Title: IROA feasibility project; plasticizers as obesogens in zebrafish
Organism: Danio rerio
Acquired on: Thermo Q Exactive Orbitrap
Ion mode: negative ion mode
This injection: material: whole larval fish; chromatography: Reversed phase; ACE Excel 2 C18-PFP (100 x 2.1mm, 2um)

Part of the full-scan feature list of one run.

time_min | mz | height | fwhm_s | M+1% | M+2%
0.70 | 245.962 | 5.1e4 | 1 | - | -
0.70 | 195.230 | 4.9e4 | 2 | - | -
0.70 | 290.966 | 4.7e4 | 2 | - | -
0.70 | 377.012 | 3.9e4 | 1 | - | -
0.70 | 273.001 | 2.8e4 | 2 | - | -
0.70 | 326.990 | 1.5e5 | 2 | - | -
0.70 | 307.008 | 1.5e5 | 2 | - | -
0.70 | 296.021 | 1.0e5 | 2 | - | -
0.70 | 396.095 | 8.8e4 | 2 | - | -
0.70 | 148.025 | 8.1e4 | 3 | - | -
0.70 | 455.888 | 8.1e4 | 2 | - | -
0.70 | 122.976 | 7.0e4 | 2 | - | -
0.70 | 354.984 | 4.7e4 | 1 | - | -
0.70 | 444.976 | 4.4e4 | 1 | - | -
0.70 | 149.009 | 4.3e4 | 2 | - | -
0.70 | 307.058 | 4.1e4 | 2 | - | -
0.70 | 361.016 | 4.0e4 | 1 | - | -
0.70 | 97.973 | 3.8e4 | 2 | - | -
0.71 | 161.057 | 1.9e5 | 3 | - | -
0.71 | 87.008 | 1.3e5 | 3 | - | -
0.71 | 211.078 | 9.6e4 | 2 | - | -
0.71 | 88.901 | 9.1e4 | 2 | - | -
0.71 | 214.003 | 9.0e4 | 3 | - | -
0.71 | 475.988 | 8.6e4 | 1 | - | -
0.71 | 193.035 | 8.1e4 | 3 | - | -
0.71 | 268.869 | 8.0e4 | 2 | - | -
0.71 | 88.040 | 6.5e4 | 2 | - | -
0.71 | 206.870 | 6.0e4 | 2 | - | -
0.71 | 99.008 | 3.6e4 | 3 | - | -
0.71 | 302.976 | 3.6e4 | 2 | - | -
0.71 | 341.004 | 3.4e4 | 1 | - | -
0.71 | 90.018 | 3.4e4 | 1 | - | -
0.71 | 261.001 | 1.8e5 | 3 | - | -
0.71 | 282.963 | 1.5e5 | 2 | - | -
0.71 | 378.012 | 1.2e5 | 2 | - | -
0.71 | 196.036 | 1.1e5 | 2 | - | -
0.71 | 265.020 | 1.1e5 | 2 | - | -
0.71 | 152.002 | 1.1e5 | 3 | - | -
0.71 | 199.044 | 9.1e4 | 1 | - | -
0.71 | 322.888 | 8.2e4 | 1 | - | -
0.71 | 111.009 | 7.3e4 | 3 | - | -
0.71 | 125.006 | 6.3e4 | 2 | - | -
0.71 | 405.050 | 5.8e4 | 1 | - | -
0.71 | 484.822 | 4.1e4 | 2 | - | -
0.71 | 188.067 | 4.0e4 | 2 | - | -
0.71 | 416.951 | 3.3e4 | 1 | - | -
0.71 | 89.075 | 1.8e5 | 2 | - | -
0.71 | 303.001 | 1.0e5 | 1 | - | -
0.71 | 115.004 | 7.4e4 | 3 | - | -
0.71 | 189.989 | 6.4e4 | 3 | - | -
0.71 | 310.001 | 5.6e4 | 2 | - | -
0.71 | 307.074 | 5.1e4 | 2 | - | -
0.71 | 319.007 | 4.7e4 | 2 | - | -
0.71 | 370.980 | 4.4e4 | 2 | - | -
0.71 | 354.026 | 3.6e4 | 1 | - | -
0.71 | 260.888 | 3.3e4 | 2 | - | -
0.72 | 162.839 | 1.8e5 | 2 | - | -
0.72 | 183.036 | 1.1e5 | 2 | - | -
0.72 | 210.972 | 8.6e4 | 1 | - | -
0.72 | 370.029 | 8.3e4 | 2 | - | -
0.72 | 379.069 | 7.6e4 | 1 | - | -
0.72 | 92.007 | 6.9e4 | 43 | - | -
0.72 | 256.975 | 6.9e4 | 1 | - | -
0.72 | 384.092 | 6.6e4 | 1 | - | -
0.72 | 288.052 | 3.2e4 | 1 | - | -
0.72 | 398.026 | 3.1e4 | 2 | - | -
0.72 | 222.842 | 3.0e4 | 2 | - | -
0.72 | 162.041 | 3.0e4 | 3 | - | -
0.72 | 160.842 | 1.9e5 | 2 | - | -
0.72 | 203.983 | 1.6e5 | 5 | - | -
0.72 | 223.036 | 1.2e5 | 1 | - | -
0.72 | 318.974 | 1.1e5 | 2 | - | -
0.72 | 201.802 | 1.1e5 | 1 | - | -
0.72 | 154.898 | 8.8e4 | 2 | - | -
0.72 | 164.836 | 7.2e4 | 2 | - | -
0.72 | 397.079 | 7.2e4 | 1 | - | -
0.72 | 148.989 | 6.6e4 | 2 | - | -
0.72 | 323.043 | 6.6e4 | 1 | - | -
0.72 | 294.051 | 6.1e4 | 1 | - | -
0.72 | 193.816 | 5.6e4 | 1 | - | -
0.72 | 304.944 | 5.4e4 | 2 | - | -
0.72 | 193.954 | 5.4e4 | 1 | - | -
0.72 | 211.964 | 5.3e4 | 1 | - | -
0.72 | 275.054 | 4.7e4 | 2 | - | -
0.72 | 173.010 | 3.4e4 | 3 | - | -
0.72 | 378.961 | 3.3e4 | 1 | - | -
0.72 | 198.888 | 3.1e4 | 2 | - | -
0.72 | 220.032 | 1.2e5 | 2 | - | -
0.72 | 365.050 | 1.1e5 | 1 | - | -
0.72 | 269.051 | 9.5e4 | 3 | - | -
0.72 | 321.044 | 8.8e4 | 1 | - | -
0.72 | 238.957 | 8.5e4 | 1 | - | -
0.72 | 267.072 | 8.4e4 | 3 | - | -
0.72 | 206.968 | 5.7e4 | 1 | - | -
0.72 | 188.984 | 5.6e4 | 4 | - | -
0.72 | 156.895 | 5.1e4 | 1 | - | -
0.72 | 148.944 | 5.0e4 | 2 | - | -
0.72 | 364.054 | 4.8e4 | 1 | - | -
0.72 | 316.962 | 4.2e4 | 1 | - | -
0.72 | 300.909 | 3.8e4 | 1 | - | -
0.72 | 85.029 | 3.5e4 | 1 | - | -
0.72 | 367.067 | 3.5e4 | 1 | - | -
0.72 | 217.047 | 3.5e4 | 2 | - | -
0.72 | 316.012 | 3.4e4 | 2 | - | -
0.72 | 110.985 | 3.0e4 | 2 | - | -
0.72 | 358.065 | 2.8e4 | 2 | - | -
0.72 | 362.999 | 2.6e4 | 2 | - | -
0.73 | 245.043 | 1.8e5 | 3 | - | -
0.73 | 173.990 | 1.3e5 | 1 | - | -
0.73 | 223.045 | 1.3e5 | 3 | - | -
0.73 | 220.943 | 9.5e4 | 1 | - | -
0.73 | 239.008 | 6.9e4 | 3 | - | -
0.73 | 237.961 | 4.5e4 | 1 | - | -
0.73 | 296.962 | 3.2e4 | 2 | - | -
0.73 | 390.047 | 3.0e4 | 2 | - | -
0.73 | 290.948 | 2.9e4 | 2 | - | -
0.73 | 164.927 | 1.0e5 | 2 | - | -
0.73 | 285.019 | 6.9e4 | 2 | - | -
0.73 | 216.012 | 4.3e4 | 2 | - | -
0.73 | 362.050 | 4.2e4 | 2 | - | -
0.73 | 264.991 | 4.2e4 | 1 | - | -
0.73 | 208.917 | 3.4e4 | 1 | - | -
0.73 | 178.048 | 2.7e4 | 1 | - | -
0.73 | 119.035 | 1.8e5 | 3 | - | -
0.73 | 190.002 | 1.5e5 | 3 | - | -
0.73 | 300.049 | 1.5e5 | 3 | - | -
0.73 | 164.957 | 1.2e5 | 2 | - | -
0.73 | 139.997 | 1.1e5 | 1 | - | -
0.73 | 243.009 | 1.1e5 | 2 | - | -
0.73 | 113.988 | 9.9e4 | 3 | - | -
0.73 | 234.008 | 9.4e4 | 3 | - | -
0.73 | 139.980 | 9.1e4 | 1 | - | -
0.73 | 285.048 | 8.7e4 | 2 | - | -
0.73 | 175.009 | 8.0e4 | 2 | - | -
0.73 | 218.993 | 8.0e4 | 2 | - | -
0.73 | 173.020 | 7.6e4 | 3 | - | -
0.73 | 325.124 | 6.9e4 | 2 | - | -
0.73 | 217.997 | 6.2e4 | 2 | - | -
0.73 | 310.992 | 5.9e4 | 2 | - | -
0.73 | 285.001 | 5.8e4 | 1 | - | -
0.73 | 220.012 | 5.6e4 | 2 | - | -
0.73 | 122.966 | 5.5e4 | 1 | - | -
0.73 | 257.039 | 4.9e4 | 2 | - | -
0.73 | 297.040 | 4.7e4 | 3 | - | -
0.73 | 298.114 | 4.5e4 | 1 | - | -
0.73 | 226.928 | 4.5e4 | 1 | - | -
0.73 | 208.028 | 3.1e4 | 2 | - | -
0.73 | 153.015 | 2.9e4 | 2 | - | -
0.73 | 166.924 | 2.8e4 | 1 | - | -
0.73 | 106.016 | 2.6e4 | 2 | - | -
0.74 | 101.024 | 1.2e5 | 5 | - | -
0.74 | 160.990 | 1.1e5 | 3 | - | -
0.74 | 213.049 | 1.0e5 | 2 | - | -
0.74 | 113.024 | 9.4e4 | 3 | - | -
0.74 | 124.991 | 8.8e4 | 2 | - | -
0.74 | 71.013 | 8.4e4 | 2 | - | -
0.74 | 200.009 | 6.6e4 | 2 | - | -
0.74 | 306.045 | 5.5e4 | 2 | - | -
0.74 | 130.996 | 5.5e4 | 1 | - | -
0.74 | 292.071 | 4.8e4 | 2 | - | -
0.74 | 157.014 | 4.7e4 | 1 | - | -
0.74 | 130.051 | 4.7e4 | 1 | - | -
0.74 | 210.982 | 4.2e4 | 1 | - | -
0.74 | 219.969 | 3.7e4 | 1 | - | -
0.74 | 303.013 | 3.4e4 | 3 | - | -
0.74 | 252.008 | 2.9e4 | 1 | - | -
0.74 | 371.965 | 2.7e4 | 1 | - | -
0.74 | 304.052 | 2.5e4 | 1 | - | -
0.74 | 291.013 | 1.9e5 | 2 | - | -
0.74 | 274.982 | 1.5e5 | 2 | - | -
0.74 | 248.024 | 1.3e5 | 1 | - | -
0.74 | 131.013 | 1.2e5 | 2 | - | -
0.74 | 125.024 | 1.1e5 | 3 | - | -
0.74 | 117.000 | 1.1e5 | 2 | - | -
0.74 | 261.041 | 1.1e5 | 2 | - | -
0.74 | 219.027 | 1.0e5 | 1 | - | -
0.74 | 206.001 | 9.9e4 | 2 | - | -
0.74 | 159.009 | 9.5e4 | 2 | - | -
0.74 | 263.034 | 9.4e4 | 1 | - | -
0.74 | 130.017 | 9.0e4 | 2 | - | -
0.74 | 158.012 | 8.1e4 | 1 | - | -
0.74 | 314.098 | 6.7e4 | 1 | - | -
0.74 | 131.035 | 5.1e4 | 2 | - | -
0.74 | 107.012 | 4.7e4 | 2 | - | -
0.74 | 147.008 | 4.7e4 | 1 | - | -
0.74 | 305.048 | 4.7e4 | 1 | - | -
0.74 | 288.022 | 4.6e4 | 1 | - | -
0.74 | 159.965 | 4.3e4 | 2 | - | -
0.74 | 166.973 | 4.1e4 | 1 | - | -
0.74 | 287.986 | 4.1e4 | 2 | - | -
0.74 | 150.023 | 4.1e4 | 2 | - | -
0.74 | 135.008 | 3.3e4 | 1 | - | -
0.74 | 329.111 | 3.1e4 | 1 | - | -
0.74 | 130.000 | 2.8e4 | 1 | - | -
0.74 | 283.015 | 2.8e4 | 1 | - | -
0.74 | 260.046 | 2.7e4 | 1 | - | -
0.74 | 160.011 | 2.7e4 | 1 | - | -
0.74 | 249.021 | 1.4e5 | 1 | - | -
0.74 | 289.020 | 1.3e5 | 2 | - | -
0.74 | 213.018 | 1.1e5 | 3 | - | -
0.74 | 178.018 | 8.5e4 | 1 | - | -
0.74 | 363.982 | 6.1e4 | 3 | - | -
0.74 | 158.991 | 5.9e4 | 2 | - | -
0.74 | 161.007 | 5.9e4 | 1 | - | -
0.74 | 175.020 | 5.0e4 | 1 | - | -
0.74 | 221.026 | 4.9e4 | 1 | - | -
0.74 | 307.042 | 4.8e4 | 1 | - | -
0.74 | 354.072 | 4.3e4 | 1 | - | -
0.74 | 174.024 | 4.2e4 | 2 | - | -
0.74 | 181.947 | 4.1e4 | 2 | - | -
0.74 | 186.038 | 3.6e4 | 2 | - | -
0.74 | 157.995 | 3.6e4 | 1 | - | -
0.74 | 111.020 | 3.3e4 | 2 | - | -
0.74 | 134.011 | 3.2e4 | 2 | - | -
0.74 | 223.022 | 2.9e4 | 1 | - | -
0.74 | 190.036 | 2.6e4 | 4 | - | -
0.75 | 262.037 | 1.9e5 | 3 | - | -
0.75 | 88.899 | 1.6e5 | 3 | - | -
0.75 | 104.020 | 1.3e5 | 3 | - | -
0.75 | 295.030 | 1.1e5 | 3 | - | -
0.75 | 235.004 | 8.3e4 | 3 | - | -
0.75 | 221.009 | 7.9e4 | 3 | - | -
0.75 | 172.042 | 7.1e4 | 2 | - | -
0.75 | 242.051 | 6.3e4 | 2 | - | -
0.75 | 230.975 | 5.9e4 | 3 | - | -
0.75 | 414.088 | 5.5e4 | 2 | - | -
0.75 | 283.105 | 5.1e4 | 4 | - | -
0.75 | 151.022 | 3.5e4 | 2 | - | -
0.75 | 211.002 | 2.9e4 | 2 | - | -
0.75 | 272.990 | 2.7e4 | 1 | - | -
0.75 | 232.991 | 2.5e4 | 2 | - | -
0.75 | 229.998 | 1.8e5 | 3 | - | -
0.75 | 331.045 | 1.5e5 | 2 | - | -
0.75 | 273.987 | 1.3e5 | 3 | - | -
0.75 | 313.044 | 1.3e5 | 2 | - | -
0.75 | 88.965 | 1.3e5 | 7 | - | -
0.75 | 147.043 | 7.8e4 | 3 | - | -
0.75 | 268.031 | 6.8e4 | 2 | - | -
0.75 | 190.021 | 5.3e4 | 1 | - | -
0.75 | 353.028 | 4.8e4 | 1 | - | -
0.75 | 235.024 | 3.6e4 | 1 | - | -
0.75 | 229.980 | 3.3e4 | 2 | - | -
0.75 | 352.087 | 3.0e4 | 1 | - | -
0.75 | 336.984 | 2.8e4 | 1 | - | -
0.75 | 278.016 | 2.5e4 | 1 | - | -
0.75 | 346.089 | 1.8e5 | 3 | - | -
0.75 | 173.966 | 1.2e5 | 2 | - | -
0.75 | 337.063 | 7.7e4 | 2 | - | -
0.75 | 277.017 | 7.3e4 | 1 | - | -
0.75 | 129.976 | 7.3e4 | 2 | - | -
0.75 | 101.980 | 6.8e4 | 2 | - | -
0.75 | 403.147 | 6.8e4 | 2 | - | -
0.75 | 191.946 | 6.7e4 | 3 | - | -
0.75 | 219.061 | 6.4e4 | 3 | - | -
0.75 | 242.078 | 6.1e4 | 4 | - | -
0.75 | 280.004 | 4.5e4 | 3 | - | -
0.75 | 236.041 | 4.5e4 | 2 | - | -
0.75 | 119.947 | 3.7e4 | 2 | - | -
0.75 | 159.993 | 3.1e4 | 2 | - | -
0.75 | 234.027 | 3.0e4 | 1 | - | -
0.75 | 205.983 | 3.0e4 | 3 | - | -
0.75 | 253.005 | 2.9e4 | 1 | - | -
0.76 | 232.013 | 1.7e5 | 1 | - | -
0.76 | 203.997 | 1.6e5 | 2 | - | -
0.76 | 188.006 | 1.6e5 | 2 | - | -
0.76 | 132.041 | 1.3e5 | 2 | - | -
0.76 | 276.017 | 9.4e4 | 3 | - | -
0.76 | 172.005 | 8.5e4 | 4 | - | -
0.76 | 214.013 | 7.6e4 | 3 | - | -
0.76 | 344.101 | 5.0e4 | 2 | - | -
0.76 | 319.090 | 4.0e4 | 2 | - | -
0.76 | 265.042 | 3.8e4 | 1 | - | -
0.76 | 196.976 | 3.8e4 | 2 | - | -
0.76 | 207.013 | 3.8e4 | 1 | - | -
0.76 | 172.990 | 3.3e4 | 2 | - | -
0.76 | 297.985 | 3.3e4 | 2 | - | -
0.76 | 121.012 | 2.9e4 | 4 | - | -
0.76 | 370.000 | 2.6e4 | 1 | - | -
0.76 | 146.966 | 9.4e4 | 2 | - | -
0.76 | 333.074 | 9.0e4 | 2 | - | -
0.76 | 219.015 | 4.3e4 | 3 | - | -
0.76 | 200.017 | 4.1e4 | 2 | - | -
0.76 | 157.062 | 3.4e4 | 2 | - | -
0.76 | 116.035 | 2.9e4 | 4 | - | -
0.76 | 279.926 | 2.8e4 | 2 | - | -
0.76 | 250.020 | 2.6e4 | 2 | - | -
0.76 | 184.005 | 2.5e4 | 2 | - | -
0.76 | 199.021 | 2.4e4 | 1 | - | -
0.77 | 189.052 | 1.6e5 | 3 | - | -
0.77 | 94.980 | 7.6e4 | 3 | - | -
0.77 | 249.040 | 6.4e4 | 2 | - | -
0.77 | 236.015 | 5.1e4 | 3 | - | -
0.77 | 276.038 | 3.6e4 | 3 | - | -
0.77 | 166.018 | 3.1e4 | 2 | - | -
0.77 | 237.084 | 2.7e4 | 1 | - | -
0.77 | 488.162 | 1.8e5 | 2 | 20 | -
0.77 | 195.992 | 7.3e4 | 2 | - | -
0.77 | 138.971 | 6.4e4 | 2 | - | -
0.77 | 264.083 | 5.1e4 | 2 | - | -
0.77 | 253.050 | 3.9e4 | 2 | - | -
0.77 | 262.016 | 3.6e4 | 3 | - | -
0.77 | 249.016 | 3.4e4 | 1 | - | -
0.77 | 78.985 | 3.3e4 | 1 | - | -
0.77 | 100.040 | 3.3e4 | 3 | - | -
0.77 | 279.014 | 2.6e4 | 2 | - | -
0.77 | 429.088 | 2.6e4 | 2 | - | -
0.77 | 131.082 | 1.7e5 | 3 | 6 | -
0.77 | 404.105 | 1.5e5 | 2 | 16 | -
0.77 | 278.980 | 1.3e5 | 2 | - | -
0.77 | 506.153 | 1.1e5 | 2 | 21 | -
0.77 | 246.072 | 8.9e4 | 2 | - | -
0.77 | 293.997 | 7.0e4 | 2 | - | -
0.77 | 439.085 | 6.9e4 | 3 | - | -
0.77 | 248.043 | 6.4e4 | 2 | - | -
0.77 | 280.031 | 5.3e4 | 2 | - | -
0.77 | 260.969 | 4.8e4 | 2 | - | -
0.77 | 116.047 | 3.5e4 | 2 | - | -
0.77 | 457.101 | 3.3e4 | 1 | - | -
0.77 | 277.984 | 2.9e4 | 2 | - | -
0.77 | 510.144 | 2.6e4 | 1 | - | -
0.77 | 243.990 | 2.4e4 | 1 | - | -
0.78 | 89.009 | 1.4e5 | 14 | - | -
0.78 | 283.078 | 7.6e4 | 2 | - | -
0.78 | 205.083 | 7.1e4 | 2 | - | -
0.78 | 215.996 | 5.9e4 | 5 | - | -
0.78 | 477.146 | 4.0e4 | 1 | - | -
0.78 | 221.997 | 3.3e4 | 2 | - | -
0.78 | 235.044 | 2.8e4 | 1 | - | -
0.78 | 377.086 | 1.6e5 | 3 | 15 | 35
0.78 | 188.024 | 8.1e4 | 1 | - | -
0.78 | 170.974 | 5.8e4 | 2 | - | -
0.78 | 239.077 | 4.9e4 | 3 | - | -
0.78 | 385.098 | 4.1e4 | 3 | - | -
0.78 | 281.087 | 3.4e4 | 3 | - | -
0.78 | 210.971 | 3.1e4 | 2 | - | -
0.78 | 118.992 | 2.5e4 | 9 | - | -
0.78 | 231.978 | 1.0e5 | 3 | - | -
0.78 | 455.101 | 6.3e4 | 3 | 29 | -
0.78 | 235.062 | 6.2e4 | 1 | - | -
0.78 | 279.053 | 5.8e4 | 2 | - | -
0.78 | 244.026 | 4.0e4 | 1 | - | -
0.78 | 200.037 | 3.2e4 | 2 | - | -
0.78 | 140.986 | 3.2e4 | 4 | - | -
0.78 | 337.987 | 2.7e4 | 2 | - | -
0.78 | 126.905 | 2.5e4 | 2 | - | -
0.79 | 398.093 | 1.2e5 | 3 | 17 | -
0.79 | 88.902 | 7.4e4 | 2 | - | -
0.79 | 376.043 | 5.2e4 | 2 | - | -
0.79 | 247.026 | 4.6e4 | 1 | - | -
0.79 | 133.994 | 2.7e4 | 3 | - | -
0.79 | 232.093 | 3.3e4 | 4 | - | -
0.79 | 101.007 | 2.5e4 | 3 | - | -
0.79 | 168.007 | 8.9e4 | 3 | - | -
0.79 | 97.004 | 7.9e4 | 4 | - | -
0.79 | 256.059 | 6.2e4 | 3 | - | -
0.79 | 117.019 | 3.8e4 | 3 | - | -
0.79 | 376.084 | 3.6e4 | 2 | - | -
0.79 | 420.077 | 3.2e4 | 3 | - | -
0.80 | 198.017 | 1.1e5 | 2 | - | -
0.80 | 289.115 | 7.7e4 | 2 | - | -
0.80 | 115.015 | 7.0e4 | 3 | - | -
0.80 | 385.126 | 3.2e4 | 2 | - | -
0.80 | 140.010 | 2.9e4 | 2 | - | -
0.80 | 206.067 | 1.9e5 | 2 | 10 | -
0.80 | 310.078 | 1.2e5 | 5 | - | -
0.80 | 203.067 | 8.6e4 | 2 | - | -
0.80 | 225.024 | 7.6e4 | 2 | - | -
0.80 | 242.943 | 7.5e4 | 6 | - | -
0.80 | 164.927 | 6.9e4 | 7 | - | -
0.80 | 114.031 | 5.3e4 | 2 | - | -
0.80 | 175.959 | 4.0e4 | 7 | - | -
0.80 | 323.079 | 3.0e4 | 2 | - | -
0.80 | 154.045 | 2.8e4 | 2 | - | -
0.81 | 140.994 | 8.5e4 | 2 | - | -
0.81 | 152.048 | 7.7e4 | 2 | - | -
0.81 | 130.051 | 2.9e4 | 2 | - | -
0.81 | 159.004 | 9.3e4 | 2 | - | -
0.81 | 266.087 | 1.6e5 | 3 | 12 | -
0.81 | 89.075 | 1.4e5 | 1 | - | -
0.81 | 175.072 | 1.1e5 | 3 | - | -
0.81 | 82.954 | 1.1e5 | 2 | - | -
0.81 | 228.996 | 5.3e4 | 3 | - | -
0.81 | 240.928 | 4.4e4 | 6 | - | -
0.81 | 291.034 | 3.5e4 | 2 | - | -
0.81 | 276.041 | 3.3e4 | 3 | - | -
0.81 | 97.029 | 2.7e4 | 3 | - | -
0.82 | 141.019 | 1.1e5 | 3 | - | -
0.82 | 220.083 | 1.1e5 | 3 | - | -
0.82 | 243.012 | 7.6e4 | 3 | - | -
0.82 | 159.030 | 7.5e4 | 3 | - | -
0.82 | 333.007 | 6.2e4 | 3 | - | -
0.82 | 84.951 | 3.5e4 | 2 | - | -
0.82 | 565.049 | 1.2e5 | 3 | - | -
0.82 | 189.088 | 1.1e5 | 2 | 7 | -
0.82 | 445.052 | 8.7e4 | 3 | 9 | -
0.82 | 149.009 | 4.2e4 | 5 | - | -
0.82 | 148.007 | 3.7e4 | 2 | - | -
0.82 | 367.105 | 3.1e4 | 2 | - | -
0.82 | 191.020 | 6.9e4 | 4 | - | -
0.82 | 247.043 | 4.6e4 | 2 | - | -
